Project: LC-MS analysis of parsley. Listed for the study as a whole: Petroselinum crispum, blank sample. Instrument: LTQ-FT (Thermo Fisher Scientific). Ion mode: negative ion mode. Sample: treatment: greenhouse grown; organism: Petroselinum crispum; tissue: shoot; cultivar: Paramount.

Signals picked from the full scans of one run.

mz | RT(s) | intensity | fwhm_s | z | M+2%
431.2439 | 5039 | 2.3e5 | 32 | 1 | 4
540.3302 | 5223 | 1.0e6 | 29 | 1 | 6
605.1508 | 5233 | 1.6e5 | 20 | 1 | 7
605.1507 | 5363 | 1.8e5 | 18 | 1 | 7
605.1508 | 5414 | 1.6e5 | 18 | 1 | 7
915.4937 | 5523 | 1.6e5 | 55 | 1 | 17
679.4056 | 5712 | 7.2e5 | 45 | 1 | 11
725.4115 | 5724 | 6.3e5 | 35 | 1 | 11
737.4107 | 5754 | 2.9e5 | 28 | 1 | 11
919.5195 | 5968 | 2.1e5 | 27 | 1 | 19
821.4690 | 6010 | 2.8e5 | 16 | 1 | 16
707.4375 | 6041 | 2.5e5 | 23 | 1 | 11
753.4422 | 6045 | 4.7e5 | 23 | 1 | 11
765.4424 | 6056 | 1.6e5 | 17 | 1 | 11
807.4892 | 6097 | 2.9e5 | 12 | 1 | 13
953.5481 | 6266 | 4.8e5 | 28 | 1 | 18
1088.7935 | 6266 | 2.3e5 | 27 | 1 | 44
804.5049 | 6279 | 3.3e5 | 27 | - | -
649.1399 | 6308 | 1.8e5 | 23 | 1 | -
605.1502 | 6313 | 1.9e6 | 25 | 1 | -
